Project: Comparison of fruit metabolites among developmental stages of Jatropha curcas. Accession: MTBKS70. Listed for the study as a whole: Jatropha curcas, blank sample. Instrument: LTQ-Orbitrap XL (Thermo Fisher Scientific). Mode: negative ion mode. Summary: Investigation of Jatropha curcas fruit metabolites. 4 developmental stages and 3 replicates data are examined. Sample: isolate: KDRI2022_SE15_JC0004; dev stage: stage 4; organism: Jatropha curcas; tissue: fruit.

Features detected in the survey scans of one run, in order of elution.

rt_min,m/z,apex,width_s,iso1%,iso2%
19.73,417.152,7.8e4,9,-,-
19.73,451.218,7.7e4,11,-,-
19.73,487.181,7.5e4,7,-,-
19.73,581.150,7.4e4,7,-,-
19.73,473.015,7.4e4,28,-,-
19.76,405.212,2.3e5,7,-,-
19.76,515.176,1.9e5,9,-,-
19.76,661.049,1.2e5,9,103,-
19.76,692.093,1.1e5,11,95,-
19.76,287.059,8.9e4,9,-,-
19.76,888.321,8.5e4,7,-,-
19.79,505.098,3.5e5,10,27,-
19.79,374.999,1.2e5,7,-,-
19.79,1159.129,1.2e5,12,62,-
19.79,698.074,1.2e5,17,-,-
19.79,317.040,1.0e5,9,-,-
19.79,331.009,9.1e4,10,-,-
19.82,619.223,3.4e5,7,29,-
19.82,983.098,3.1e5,8,48,-
19.82,579.061,3.0e5,9,42,-
19.82,965.087,1.5e5,8,40,-
19.82,435.222,9.3e4,7,-,-
19.82,615.228,8.9e4,7,-,-
19.82,159.066,8.6e4,8,-,-
19.85,611.160,3.1e5,10,18,-
19.85,194.988,1.7e5,22,-,-
19.85,459.150,1.0e5,8,-,-
19.85,246.025,1.0e5,10,-,-
19.85,124.016,9.1e4,12,-,-
19.88,402.998,5.9e5,12,22,62
19.88,367.066,4.3e5,10,19,-
19.88,912.248,3.8e5,8,40,-
19.88,219.006,2.0e5,10,-,-
19.88,553.191,1.5e5,15,-,-
19.88,657.166,1.3e5,8,49,-
19.88,140.011,1.1e5,10,-,-
19.88,168.006,9.3e4,12,-,-
19.88,783.108,8.4e4,8,-,-
19.88,221.003,7.6e4,12,-,-
19.90,388.968,1.4e5,15,-,-
19.90,747.176,1.2e5,8,-,-
19.90,569.222,9.3e4,10,-,-
19.90,631.126,8.3e4,13,-,-
19.93,559.202,2.0e5,12,25,-
19.93,769.197,1.8e5,10,42,-
19.93,1117.592,1.3e5,8,-,-
19.93,723.191,1.1e5,8,-,-
19.93,597.181,9.1e4,10,-,-
19.93,659.039,8.6e4,10,-,-
19.96,865.196,6.4e5,13,50,16
19.96,787.098,2.7e5,10,34,-
19.96,561.218,2.3e5,7,27,-
19.96,357.214,2.0e5,7,-,-
19.96,551.176,1.9e5,9,-,-
19.96,325.092,1.6e5,10,-,-
19.96,863.181,1.4e5,10,-,-
19.96,443.155,9.7e4,7,-,-
19.99,911.202,2.8e5,9,55,19
19.99,500.051,8.1e4,12,-,-
20.02,639.155,2.6e5,12,35,-
20.02,1001.109,2.5e5,12,50,14
20.02,337.150,2.3e5,9,-,-
20.02,1011.254,1.8e5,16,66,-
20.02,1015.089,9.8e4,11,-,-
20.02,491.046,9.4e4,12,47,-
20.02,411.097,7.4e4,33,-,-
20.05,529.155,5.5e5,9,24,-
20.05,576.126,3.5e5,9,82,-
20.05,987.093,2.4e5,23,49,-
20.05,355.103,2.4e5,9,-,-
20.05,638.180,2.2e5,11,29,-
20.05,509.040,1.0e5,9,-,-
20.05,719.150,9.3e4,14,-,-
20.05,583.202,8.5e4,27,-,-
20.05,877.331,7.8e4,39,-,-
20.05,511.037,7.4e4,9,-,-
20.08,433.207,3.6e5,11,-,-
20.08,511.217,9.9e4,7,-,-
20.08,400.103,7.7e4,12,-,-
20.11,1153.259,2.3e5,13,69,24
20.11,173.045,2.1e5,13,-,-
20.11,686.201,1.7e5,11,-,-
20.11,508.049,7.9e4,14,-,-
20.14,385.113,2.5e5,9,-,-
20.14,257.139,1.7e5,9,-,-
20.14,585.017,1.3e5,25,61,-
20.14,895.307,1.2e5,7,-,-
20.14,493.021,1.1e5,16,-,-
20.14,1321.647,9.2e4,38,-,-
20.14,431.118,7.9e4,7,-,-
20.14,719.651,7.6e4,19,-,-
20.17,888.321,4.1e5,9,42,-
20.17,933.061,3.9e5,20,52,14
20.17,575.189,3.8e5,9,27,31
20.17,801.077,2.3e5,16,53,-
20.17,759.181,2.3e5,9,42,64
20.17,365.181,2.0e5,9,-,-
20.17,700.238,1.4e5,9,-,-
20.17,165.019,1.2e5,11,-,-
20.17,1318.192,1.1e5,22,55,25
20.17,1013.073,1.1e5,16,53,-
20.17,864.690,1.0e5,11,-,-
20.17,485.041,8.6e4,29,-,-
20.17,491.191,8.5e4,7,-,-
20.20,393.046,2.0e5,9,-,-
20.20,720.157,1.4e5,13,102,-
20.20,1005.060,1.3e5,18,-,-
20.26,599.197,4.5e5,9,26,-
20.26,565.155,3.8e5,11,28,-
20.26,553.192,3.8e5,11,34,-
20.26,405.212,1.6e5,7,-,-
20.26,447.150,1.2e5,7,-,-
20.29,1047.085,2.8e5,13,87,-
20.29,569.222,1.1e5,6,-,-
20.32,461.166,3.5e5,9,15,-
20.32,1038.081,3.2e5,13,85,-
20.32,663.020,2.0e5,15,74,-
20.32,581.026,1.4e5,13,70,-
20.32,1474.198,1.2e5,17,107,-
20.32,970.575,1.0e5,13,-,-
20.32,1227.069,9.8e4,11,-,-
20.35,580.029,5.7e5,13,43,-
20.35,1116.082,4.0e5,10,116,-
20.35,672.025,4.0e5,13,66,-
20.35,452.030,3.1e5,13,41,-
20.35,571.023,2.7e5,15,36,-
20.35,166.998,1.9e5,15,-,-
20.35,300.998,1.7e5,20,-,-
20.35,544.030,1.6e5,11,46,-
20.35,576.037,1.4e5,13,39,-
20.35,1134.071,1.2e5,10,101,-
20.35,596.034,1.2e5,11,-,-
20.35,1290.638,1.2e5,10,78,-
20.35,652.072,1.1e5,11,79,-
20.35,968.198,1.0e5,13,-,-
20.35,1299.641,9.9e4,10,103,-
20.35,961.065,8.2e4,11,-,-
20.35,553.517,7.8e4,10,-,-
20.35,1161.062,7.7e4,13,-,-
20.35,462.997,7.3e4,23,-,-
20.38,736.595,2.8e5,15,74,-
20.38,457.022,2.0e5,15,46,-
20.38,539.038,1.2e5,10,51,-
20.38,1125.422,1.1e5,10,-,-
20.38,727.590,1.1e5,15,74,-
20.38,831.088,1.0e5,13,-,-
20.38,484.999,9.6e4,13,-,-
20.38,1103.882,9.5e4,8,-,-
20.38,175.025,9.3e4,13,-,-
20.38,977.204,8.5e4,13,-,-
20.42,1061.083,3.4e5,11,105,-
20.42,797.046,1.5e5,29,-,-
20.42,576.126,9.2e4,8,57,-
20.42,487.181,8.9e4,8,-,-
20.45,437.165,4.0e5,9,20,-
20.45,628.187,3.9e5,7,22,-
20.45,477.066,3.7e5,9,22,-
20.45,773.083,3.1e5,16,27,-
20.45,593.149,3.1e5,11,47,-
20.45,815.057,2.6e5,39,47,-
20.45,744.377,2.6e5,9,-,-
20.45,832.151,1.9e5,7,-,-
20.45,981.083,1.9e5,23,-,-
20.45,409.186,1.0e5,7,-,-
20.45,437.144,9.1e4,9,-,-
20.45,1107.027,7.6e4,23,68,-
20.48,433.207,3.1e5,11,29,-
20.48,575.189,2.6e5,9,30,-
20.48,888.321,2.5e5,9,47,-
20.48,759.181,2.0e5,9,30,48
20.48,979.064,1.5e5,16,-,-
20.48,742.285,1.3e5,10,-,-
20.48,925.166,1.2e5,9,-,-
20.48,429.153,1.2e5,7,-,-
20.48,489.030,1.1e5,10,-,-
20.48,832.652,9.2e4,11,-,-
20.48,1285.130,8.0e4,11,108,-
20.50,987.311,2.6e5,7,47,-
20.50,483.069,2.3e5,12,24,-
20.50,510.088,2.2e5,12,27,-
20.50,1445.177,2.2e5,8,77,-
20.50,537.087,1.4e5,10,-,-
20.50,613.145,1.0e5,7,-,-
20.50,667.061,8.3e4,7,-,-
20.50,669.059,7.4e4,8,-,-
20.53,1103.083,6.1e5,21,65,19
20.53,796.201,5.8e5,10,48,-
20.53,327.051,3.8e5,10,17,-
20.53,357.061,2.8e5,10,-,-
20.53,1343.291,2.3e5,8,73,-
20.53,476.039,1.5e5,7,-,-
20.53,588.098,1.5e5,10,25,-
20.53,1001.292,1.3e5,7,-,-
20.53,1244.302,1.3e5,7,-,-
20.53,480.169,1.1e5,8,-,-
20.53,581.114,1.0e5,8,-,-
20.53,429.082,8.7e4,7,-,-
20.53,583.165,8.2e4,8,-,-
20.56,553.191,5.8e5,10,25,-
20.56,787.098,3.0e5,8,20,-
20.56,355.103,1.7e5,8,-,-
20.56,447.079,1.5e5,7,-,-
20.56,1127.603,1.3e5,10,-,-
20.56,787.601,1.2e5,8,51,-
20.56,401.108,1.2e5,7,-,-
20.56,902.300,1.1e5,10,-,-
20.56,391.139,8.5e4,10,-,-
20.56,1011.146,8.0e4,8,107,-
20.59,861.062,4.9e5,36,45,15
20.59,1129.110,1.2e5,10,-,-
20.59,982.087,1.0e5,23,-,-
20.59,737.603,1.0e5,12,56,-
20.59,589.168,9.7e4,10,-,-
20.59,531.149,8.9e4,7,-,-
20.59,955.067,8.1e4,10,48,-
20.62,385.113,2.9e5,9,-,-
20.62,775.149,1.7e5,9,53,-
20.62,490.038,1.0e5,19,48,-
20.62,405.212,9.6e4,7,-,-
20.62,137.024,9.2e4,10,-,-
20.62,1159.130,8.0e4,7,-,-
20.64,593.150,3.9e5,9,-,-
20.64,1147.690,1.5e5,24,-,-
20.67,570.067,5.6e5,23,-,-
20.67,1178.428,3.3e5,39,-,-
20.67,438.931,3.2e5,21,-,-
20.67,551.038,2.1e5,22,52,-
20.67,853.090,1.5e5,12,76,-
20.67,735.285,1.3e5,12,39,-
20.67,572.064,1.2e5,24,-,-
20.67,833.357,1.0e5,16,50,-
20.67,983.101,9.1e4,14,-,-
20.67,386.075,8.2e4,37,-,-
20.67,963.499,7.9e4,17,-,-
20.70,623.139,4.2e5,11,38,-
20.70,693.296,1.8e5,7,-,-
20.70,1448.788,1.6e5,21,103,-
20.70,926.242,1.4e5,7,52,-
20.70,172.098,1.1e5,9,-,-
20.70,363.144,1.0e5,9,-,-
20.70,1019.563,9.7e4,19,-,-
20.70,797.103,9.1e4,7,-,-
20.70,613.110,7.7e4,9,-,-
20.73,1001.109,4.8e5,12,47,16
20.73,630.048,1.8e5,11,57,-
20.73,409.150,1.3e5,9,-,-
20.73,599.105,7.5e4,14,-,-
20.76,461.165,4.6e5,9,28,-
20.76,440.928,4.4e5,17,-,-
20.76,528.164,2.8e5,30,-,-
20.76,384.078,2.7e5,21,16,-
20.76,1179.431,1.8e5,31,-,-
20.76,215.032,1.6e5,21,-,-
20.76,1272.119,1.4e5,7,53,-
20.76,1028.067,1.3e5,19,109,-
20.76,962.497,1.3e5,24,-,-
20.76,112.986,1.0e5,23,-,-
20.76,563.139,7.8e4,16,-,-
20.76,1050.290,7.5e4,86,-,-
20.79,483.019,4.8e5,9,26,-
20.79,307.139,3.3e5,9,-,-
20.79,801.077,3.0e5,17,43,14
20.79,403.196,2.5e5,9,-,-
20.79,581.149,1.8e5,7,-,-
20.79,449.202,1.8e5,9,-,-
20.79,639.054,1.5e5,12,68,-
20.79,300.192,1.4e5,5,-,-
20.79,1261.105,1.4e5,12,50,-
20.79,399.025,1.4e5,39,-,-
20.79,1019.062,9.8e4,29,50,-
20.79,431.192,7.5e4,7,-,-
20.82,599.197,5.9e5,9,25,-
20.82,582.038,5.8e5,25,13,-
20.82,667.280,4.8e5,10,30,-
20.82,1087.052,2.9e5,16,51,19
20.82,573.032,2.7e5,14,44,-
20.82,442.925,2.0e5,23,20,-
20.82,582.540,1.8e5,25,44,-
20.82,525.079,1.6e5,7,-,-
20.82,543.022,1.5e5,18,69,-
20.82,1110.097,1.0e5,12,-,-
20.85,535.108,4.8e5,9,31,-
20.85,838.212,1.3e5,9,-,-
20.85,554.045,1.1e5,16,47,-
20.88,327.050,5.4e5,9,22,-
20.88,510.088,4.6e5,9,23,-
20.88,537.087,1.3e5,9,-,-
20.88,671.055,8.3e4,14,-,-
20.91,484.038,6.7e5,9,48,-
20.91,475.033,5.2e5,16,50,-
20.91,615.228,3.1e5,10,34,-
20.91,819.197,2.6e5,9,57,-
20.91,498.035,2.1e5,16,58,-
20.91,357.061,1.7e5,9,-,-
20.91,1415.167,1.4e5,9,70,-
20.91,643.038,7.9e4,14,-,-
20.91,564.027,7.8e4,23,-,-
20.93,787.098,7.1e5,9,-,-
20.93,393.046,2.5e5,9,-,-
20.93,1015.089,1.3e5,14,65,-
20.93,829.292,9.8e4,12,-,-
20.96,628.187,3.0e5,9,28,-
20.96,393.176,2.9e5,9,-,-
20.96,367.103,2.0e5,9,-,-
20.96,742.285,1.6e5,9,-,-
20.96,429.152,1.4e5,9,-,-
20.96,613.145,9.1e4,7,-,-
20.99,465.103,4.1e5,9,21,-
20.99,281.139,2.4e5,9,-,-
20.99,831.088,1.8e5,9,46,-
20.99,1033.373,7.9e4,31,-,-
21.03,506.033,2.4e5,33,52,-
21.03,661.048,2.0e5,9,60,-
21.03,585.007,1.2e5,30,-,-
21.03,442.017,1.1e5,24,-,-
21.03,982.071,9.8e4,11,72,-
21.03,298.983,9.7e4,35,-,-
21.03,645.238,9.5e4,13,-,-
21.03,1182.613,8.2e4,9,73,-
21.03,652.043,7.7e4,22,-,-
21.06,456.014,2.8e5,31,-,-
21.06,300.998,1.4e5,40,-,-
21.06,575.270,1.2e5,9,-,-
21.06,1145.085,1.1e5,8,88,-
21.06,573.061,1.0e5,17,-,-
21.06,701.302,8.3e4,11,-,-
21.06,1323.104,7.4e4,16,-,-
21.09,1066.075,2.0e5,22,99,-
21.09,517.024,9.5e4,13,-,-
21.09,1057.065,8.2e4,19,-,-
21.12,492.013,1.9e5,37,36,-
21.12,501.520,1.6e5,33,74,-
21.12,495.150,1.5e5,8,-,-
21.12,172.098,1.5e5,9,-,-
21.12,584.511,1.3e5,24,56,-
21.12,925.093,1.1e5,30,55,-
21.12,960.071,9.2e4,33,-,-
21.12,1417.086,8.9e4,26,-,-
21.12,1033.874,8.7e4,28,67,-
21.12,451.011,7.9e4,9,-,-
21.15,593.014,4.1e5,31,44,-
21.15,166.998,2.9e5,28,-,-
21.15,959.568,2.0e5,31,-,-
21.15,1187.036,2.0e5,31,-,-
21.15,581.186,1.9e5,17,26,-
21.15,1141.621,1.8e5,26,112,-
21.15,657.585,1.7e5,33,94,-
21.15,456.516,1.2e5,22,-,-
21.15,863.181,1.1e5,11,-,-
21.15,1406.080,9.3e4,31,-,-
21.15,447.009,9.1e4,22,-,-
21.15,898.696,8.9e4,33,-,-
21.18,451.022,4.5e5,24,47,-
21.18,1442.099,2.6e5,20,123,-
21.18,509.223,1.8e5,9,-,-
21.18,1133.117,1.5e5,28,-,-
21.18,1398.572,8.7e4,28,-,-
21.21,407.170,1.2e5,9,-,-
21.21,1398.069,1.2e5,15,-,-
21.21,648.578,8.8e4,30,-,-
21.21,934.053,8.7e4,30,-,-
21.21,1343.610,7.7e4,13,-,-
21.21,1284.091,7.4e4,22,-,-
21.24,1433.093,6.4e5,22,130,-
21.24,937.094,3.1e5,9,42,-
21.24,1415.083,2.5e5,22,149,-
21.24,475.529,1.7e5,30,-,-
21.24,452.030,1.4e5,26,-,-
21.24,952.583,9.9e4,9,-,-
21.24,1316.678,9.9e4,24,-,-
21.24,913.032,9.5e4,22,71,-
21.24,638.046,9.0e4,21,90,-
21.24,949.011,7.7e4,29,66,-
21.24,491.045,7.4e4,11,-,-
21.28,949.559,5.3e5,26,32,-
21.28,1003.044,4.7e5,33,52,22
21.28,1424.088,3.9e5,24,141,-
21.28,501.018,3.7e5,30,-,-
21.28,539.248,3.2e5,7,24,-
21.28,584.009,2.1e5,26,-,-
21.28,1416.586,1.8e5,21,32,-
21.28,1397.068,1.4e5,15,91,-
21.28,1132.617,1.3e5,28,-,-
21.28,492.515,1.3e5,30,-,-
21.28,985.055,8.2e4,28,90,-
21.31,1406.579,1.5e5,11,-,-
21.31,1030.062,1.3e5,30,-,-
21.31,1451.105,1.2e5,26,99,-
21.31,949.095,8.7e4,28,-,-
21.34,393.046,5.1e5,11,32,-
21.34,1316.176,4.2e5,33,92,28
21.34,1111.109,3.8e5,11,42,-
21.34,555.051,3.8e5,15,55,-
21.34,1188.040,1.5e5,31,104,65
21.34,898.194,1.2e5,31,40,-
21.34,967.011,1.1e5,26,-,-
21.34,949.001,7.8e4,17,-,-
21.34,967.129,7.3e4,31,-,-
21.37,1133.619,1.1e5,30,-,-
21.37,968.033,7.4e4,31,-,-
